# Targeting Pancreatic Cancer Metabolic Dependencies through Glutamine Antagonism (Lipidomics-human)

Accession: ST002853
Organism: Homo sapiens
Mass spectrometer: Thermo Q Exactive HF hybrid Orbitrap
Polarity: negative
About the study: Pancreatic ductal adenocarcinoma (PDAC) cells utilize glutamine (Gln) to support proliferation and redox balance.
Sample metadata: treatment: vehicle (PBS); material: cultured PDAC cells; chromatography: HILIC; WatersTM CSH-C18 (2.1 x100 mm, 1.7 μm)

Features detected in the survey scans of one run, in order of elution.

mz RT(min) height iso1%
121.5337 6.92 4.3e4 -
204.0631 6.92 3.8e4 -
121.5110 6.92 3.3e4 -
77.7788 6.92 3.0e4 -
135.9702 6.92 2.1e4 -
351.1314 6.94 8.8e4 17
94.9621 6.94 4.5e4 -
174.0553 6.94 3.6e4 -
174.1396 6.96 5.3e4 -
169.0970 6.96 4.5e4 -
348.0623 6.96 3.0e4 -
77.7442 6.96 2.9e4 -
77.7887 6.96 2.8e4 -
192.9967 6.96 2.8e4 -
486.0338 6.96 2.4e4 -
288.9850 6.98 6.2e4 -
121.4873 6.98 5.1e4 -
77.7776 6.98 4.1e4 -
77.7550 6.98 3.9e4 -
121.5098 6.98 3.7e4 -
121.5312 6.98 2.8e4 -
121.5536 6.98 2.4e4 -
76.9809 6.98 2.4e4 -
131.0353 6.98 2.4e4 -
336.8971 6.98 1.9e4 -
121.4884 7.00 4.8e4 -
170.9962 7.00 4.6e4 -
486.0404 7.00 2.5e4 -
342.5657 7.00 2.4e4 -
116.0341 7.00 2.3e4 -
121.5552 7.00 2.2e4 -
119.9420 7.00 2.0e4 -
80.0105 7.00 1.9e4 -
94.9628 7.02 8.3e4 -
186.0442 7.02 6.0e4 -
77.7554 7.02 4.2e4 -
77.7782 7.02 3.8e4 -
102.0545 7.02 3.1e4 -
77.7894 7.02 3.0e4 -
192.9976 7.02 2.8e4 -
686.1383 7.02 2.6e4 -
121.4664 7.02 2.6e4 -
287.9887 7.02 2.4e4 -
106.0200 7.02 2.3e4 -
71.0126 7.02 2.2e4 -
76.9568 7.02 2.1e4 -
121.5325 7.04 5.5e4 -
87.0075 7.04 4.3e4 -
132.0553 7.06 5.4e4 -
77.7559 7.06 3.5e4 -
269.9780 7.06 3.4e4 -
77.7770 7.06 3.2e4 -
106.0592 7.06 2.7e4 -
120.0554 7.06 2.1e4 -
109.0395 7.08 6.0e4 -
226.0822 7.08 5.6e4 -
91.0286 7.08 4.3e4 -
145.0510 7.08 4.0e4 -
82.0399 7.08 3.9e4 -
121.0504 7.08 3.0e4 -
77.7887 7.08 2.7e4 -
168.0488 7.08 1.9e4 -
77.7442 7.08 1.8e4 -
94.9959 7.11 8.4e4 -
91.0385 7.11 3.9e4 -
77.7555 7.11 3.1e4 -
174.9532 7.11 2.9e4 -
420.1219 7.11 2.4e4 -
232.9235 7.13 7.3e4 -
117.9274 7.13 3.6e4 -
195.9046 7.13 3.4e4 -
121.5136 7.13 2.4e4 -
262.9064 7.13 2.1e4 -
94.9915 7.13 2.1e4 -
155.9463 7.13 2.0e4 -
486.0498 7.13 1.9e4 -
228.9306 7.13 1.8e4 -
114.9350 7.15 4.4e4 -
173.9567 7.15 3.8e4 -
121.4898 7.15 2.9e4 -
272.8821 7.15 2.5e4 -
155.9452 7.15 2.0e4 -
94.9624 7.17 8.4e4 -
169.0977 7.17 3.6e4 -
121.5351 7.17 2.7e4 -
90.9542 7.17 2.4e4 -
199.0760 7.21 2.0e4 -
188.9387 7.21 1.9e4 -
222.9138 7.24 4.4e4 -
89.0083 7.26 7.5e4 -
94.9631 7.26 5.2e4 -
107.9328 7.26 4.3e4 -
89.0387 7.28 7.8e4 -
125.0454 7.28 3.9e4 -
121.0506 7.28 2.3e4 -
215.0639 7.30 3.9e4 -
125.8989 7.30 3.6e4 -
112.0503 7.33 1.2e5 -
89.0077 7.33 4.3e4 -
235.9525 7.36 5.8e4 -
121.4870 7.36 3.0e4 -
77.7773 7.36 2.5e4 -
121.5092 7.36 1.9e4 -
157.1222 7.38 3.0e4 -
77.7780 7.38 3.0e4 -
77.7885 7.38 1.9e4 -
121.4883 7.41 3.2e4 -
197.8509 7.41 2.6e4 -
121.5311 7.41 2.2e4 -
195.8540 7.41 2.1e4 -
251.8891 7.43 7.4e4 18
121.5326 7.43 4.4e4 -
137.0738 7.43 4.3e4 -
217.0819 7.43 2.9e4 -
258.0913 7.43 2.6e4 -
77.7890 7.43 2.2e4 -
77.7439 7.43 2.0e4 -
83.0237 7.45 8.8e4 -
145.0504 7.45 6.5e4 -
121.0507 7.45 4.4e4 -
91.0286 7.45 4.3e4 -
82.0398 7.45 4.1e4 -
77.7554 7.45 3.6e4 -
110.0343 7.45 2.8e4 -
120.0551 7.45 2.8e4 -
136.1002 7.45 2.7e4 -
186.0768 7.45 2.7e4 -
121.5101 7.45 2.4e4 -
171.0671 7.45 2.2e4 -
122.0348 7.45 2.1e4 -
136.0503 7.45 2.1e4 -
157.0513 7.45 2.1e4 -
157.0502 7.45 2.1e4 -
133.0504 7.45 2.0e4 -
121.5548 7.45 2.0e4 -
150.0662 7.45 1.9e4 -
161.9128 7.47 8.4e4 -
146.9332 7.47 5.3e4 -
121.5331 7.47 4.1e4 -
137.0748 7.47 4.1e4 -
77.7782 7.47 3.9e4 -
209.8944 7.47 3.8e4 -
136.0995 7.47 3.5e4 -
210.0041 7.47 3.5e4 -
339.9258 7.47 2.7e4 18
291.9722 7.47 2.6e4 -
234.9936 7.47 2.5e4 -
486.0401 7.47 2.5e4 -
121.4668 7.47 2.3e4 -
161.9121 7.49 6.4e4 14
275.9950 7.49 5.1e4 -
146.9974 7.49 4.5e4 -
137.1326 7.49 3.7e4 -
157.1221 7.49 2.9e4 -
77.7443 7.49 2.3e4 -
228.9768 7.49 2.3e4 -
439.1354 7.49 1.8e4 -
150.9192 7.49 1.8e4 -
114.9348 7.51 5.4e4 -
121.5344 7.51 4.8e4 -
77.7790 7.51 4.0e4 -
121.5110 7.51 2.7e4 -
129.0306 7.51 2.5e4 -
306.0754 7.51 2.3e4 -
77.7898 7.51 2.1e4 -
94.9913 7.51 2.0e4 -
168.0146 7.53 3.3e4 -
77.7568 7.53 3.1e4 -
121.5123 7.53 2.6e4 -
121.4682 7.53 2.3e4 -
195.8543 7.53 2.2e4 -
118.9321 7.53 2.2e4 -
91.0364 7.53 2.1e4 -
77.7450 7.53 1.9e4 -
121.0284 7.53 1.8e4 -
438.1322 7.56 8.3e4 -
190.0087 7.56 3.6e4 -
77.7903 7.56 2.6e4 -
183.9918 7.58 1.0e5 -
114.9351 7.58 6.4e4 -
121.4895 7.58 4.3e4 -
77.7560 7.58 3.4e4 -
168.0136 7.58 2.6e4 -
128.3783 7.58 2.1e4 -
121.5559 7.58 2.1e4 -
127.6912 7.58 2.0e4 -
77.7453 7.58 1.9e4 -
279.0587 7.60 9.4e4 14
227.9594 7.60 6.9e4 -
386.1302 7.60 3.8e4 -
125.8979 7.60 2.5e4 -
486.0492 7.60 2.5e4 -
94.9913 7.60 1.9e4 -
121.4909 7.62 4.0e4 -
77.7799 7.62 2.9e4 -
91.0286 7.62 2.8e4 -
107.9331 7.62 2.8e4 -
119.9418 7.62 2.3e4 -
106.0596 7.62 2.3e4 -
77.7909 7.62 2.1e4 -
313.9299 7.64 3.8e4 17
190.0090 7.64 3.8e4 -
121.4924 7.64 3.2e4 -
121.5358 7.64 2.9e4 -
77.7804 7.64 2.6e4 -
223.9842 7.64 2.4e4 -
77.7575 7.64 2.0e4 -
77.7582 7.64 1.9e4 -
301.9992 7.66 5.4e4 -
330.0678 7.66 3.0e4 -
116.9333 7.68 4.3e4 -
77.7554 7.68 3.0e4 -
289.0544 7.68 2.9e4 -
121.5315 7.71 3.1e4 -
77.7890 7.71 2.1e4 -
156.9422 7.73 1.1e5 -
109.0397 7.73 1.9e4 -
77.7775 7.73 1.9e4 -
114.9353 7.77 4.1e4 -
164.0706 7.77 3.4e4 -
157.1222 7.77 2.9e4 -
283.1630 7.81 7.5e4 14
94.9956 7.81 5.6e4 -
215.0637 7.81 2.8e4 -
195.9054 7.81 2.5e4 -
76.9564 7.81 2.3e4 -
187.0717 7.83 5.1e4 -
174.9531 7.83 2.7e4 -
212.0071 7.83 2.3e4 -
77.7560 7.83 2.3e4 -
208.0273 7.83 2.1e4 -
188.0773 7.83 2.1e4 -
96.9760 7.85 8.4e4 -
121.5330 7.85 3.4e4 -
136.0996 7.85 2.8e4 -
90.9857 7.85 2.6e4 -
94.9623 7.88 7.3e4 -
146.0121 7.88 5.9e4 -
210.0103 7.88 4.0e4 -
290.1801 7.88 3.1e4 -
77.7785 7.88 2.6e4 -
304.0513 7.88 2.5e4 -
146.0762 7.90 8.1e4 -
204.0543 7.90 2.4e4 -
135.9700 7.90 2.1e4 -
188.0761 7.90 1.8e4 -
94.9629 7.92 8.1e4 -
137.0748 7.92 4.0e4 -
121.5337 7.92 3.6e4 -
486.0457 7.92 1.9e4 -
121.4897 7.94 3.5e4 -
77.7789 7.94 2.6e4 -
77.7561 7.94 2.5e4 -
199.0754 7.94 2.4e4 -
165.0176 7.94 2.4e4 -
121.5122 7.94 2.1e4 -
194.9384 7.94 1.8e4 -
77.7448 7.94 1.8e4 -
156.9422 7.96 9.3e4 -
84.0442 7.96 4.4e4 -
114.9349 7.96 4.2e4 -
170.9960 7.96 4.0e4 -
215.8366 7.96 3.9e4 -
137.1324 7.96 3.4e4 -
121.4892 7.96 3.4e4 -
337.0429 7.96 3.0e4 21
168.0272 7.96 2.6e4 -
77.7901 7.96 2.0e4 -
194.9393 7.96 1.9e4 -
196.9032 7.96 1.9e4 -
94.9961 7.99 7.9e4 -
231.0224 7.99 4.3e4 -
164.0711 7.99 3.9e4 -
121.5349 7.99 3.0e4 -
90.9857 7.99 2.9e4 -
76.9810 7.99 2.4e4 -
121.5111 7.99 2.2e4 -
301.1192 7.99 2.0e4 -
104.0339 8.01 5.3e4 -
77.7785 8.01 2.6e4 -
168.0261 8.01 2.5e4 -
203.0663 8.01 2.0e4 -
94.9913 8.01 1.8e4 -
121.5334 8.03 3.1e4 -
146.0125 8.06 1.2e5 -
146.0757 8.06 8.3e4 -
130.1121 8.06 4.4e4 -
114.9365 8.06 4.3e4 -
245.9700 8.06 4.0e4 -
116.9040 8.06 3.7e4 -
137.0341 8.06 2.6e4 -
194.8549 8.06 2.3e4 -
77.7546 8.06 2.2e4 -
320.0096 8.06 1.9e4 -
116.9499 8.08 4.2e4 -
222.0107 8.08 2.2e4 -
93.0443 8.08 2.1e4 -
148.0099 8.08 2.1e4 -
100.9321 8.10 5.7e4 -
194.9533 8.10 2.7e4 -
319.0755 8.10 2.6e4 -
77.7564 8.10 2.5e4 -
77.7790 8.10 2.4e4 -
148.0746 8.10 2.2e4 -
154.0905 8.10 2.2e4 -
228.0246 8.10 2.1e4 -
328.0217 8.13 4.0e4 -
331.1031 8.13 2.4e4 -
149.0453 8.13 2.3e4 -
121.5357 8.13 2.3e4 -
77.7793 8.13 2.0e4 -
121.4935 8.13 1.8e4 -
225.0635 8.15 7.4e4 8
325.0894 8.15 5.3e4 -
322.0077 8.15 4.6e4 9
116.9503 8.15 4.4e4 -
165.0183 8.15 3.1e4 -
169.0974 8.15 2.6e4 -
76.9812 8.15 2.4e4 -
121.5119 8.15 2.2e4 -
124.9899 8.17 2.3e4 -
265.0562 8.17 1.9e4 -
94.9625 8.20 7.9e4 -
173.9560 8.20 4.2e4 12
259.0389 8.20 2.6e4 -
77.7781 8.22 2.2e4 -
121.5314 8.22 2.1e4 -
154.0222 8.22 2.1e4 -
118.9258 8.22 1.8e4 -
99.9243 8.31 7.4e4 -
143.9146 8.31 6.4e4 -
121.0284 8.31 2.2e4 -
292.8902 8.31 1.9e4 -
173.9566 8.33 4.8e4 -
116.9493 8.33 2.5e4 -
91.0052 8.33 1.9e4 -
94.9628 8.35 8.1e4 -
90.9546 8.35 3.0e4 -
174.9534 8.35 2.5e4 -
169.0970 8.35 2.5e4 -
76.9567 8.35 2.5e4 -
172.9162 8.35 2.3e4 -
125.8986 8.35 2.0e4 -
77.7785 8.35 1.8e4 -
114.9365 8.37 4.0e4 -
107.9329 8.37 3.1e4 -
170.9957 8.37 2.7e4 -
171.0649 8.37 2.1e4 -
75.0075 8.37 2.0e4 -
107.0353 8.40 4.0e4 -
171.0661 8.40 2.6e4 -
162.9594 8.40 2.3e4 -
180.9568 8.40 1.9e4 -
94.9959 8.42 7.8e4 -
146.0453 8.42 2.4e4 -
242.0772 8.44 5.4e4 9
94.9622 8.44 4.5e4 -
90.9860 8.44 2.9e4 -
121.4908 8.44 2.2e4 -
150.9374 8.44 2.2e4 -
118.9320 8.44 2.2e4 -
121.5347 8.44 2.1e4 -
77.7801 8.44 1.8e4 -
187.0972 8.46 2.4e4 -
155.0457 8.46 2.3e4 -
192.9102 8.49 4.9e4 -
173.9566 8.49 4.1e4 -
114.9364 8.49 3.3e4 -
96.9258 8.49 2.4e4 -
187.0963 8.49 2.3e4 -
169.0975 8.49 2.3e4 -
140.9639 8.49 2.0e4 -
116.9050 8.51 5.4e4 -
77.7775 8.51 2.0e4 -
194.9550 8.53 4.1e4 -
140.9648 8.53 2.3e4 -
180.9576 8.53 2.2e4 -
121.4875 8.53 2.1e4 -
310.0347 8.56 7.9e4 15
116.9498 8.56 6.6e4 -
99.9244 8.56 5.9e4 -
100.9841 8.56 3.4e4 -
273.8822 8.56 2.7e4 -
243.0611 8.56 2.0e4 -
94.9912 8.58 2.2e4 -
114.9329 8.60 1.0e5 -
116.9041 8.60 6.4e4 -
194.8554 8.60 4.2e4 -
121.5336 8.60 2.3e4 -
122.9661 8.60 2.2e4 -
77.7554 8.60 1.9e4 -
194.9534 8.62 4.0e4 14
121.4877 8.62 2.3e4 -
196.9026 8.67 7.0e4 -
192.9107 8.67 6.2e4 -
116.9050 8.67 6.1e4 -
194.8570 8.67 3.9e4 -
90.9547 8.67 3.2e4 -
137.9522 8.67 2.0e4 -
77.7777 8.67 1.9e4 -
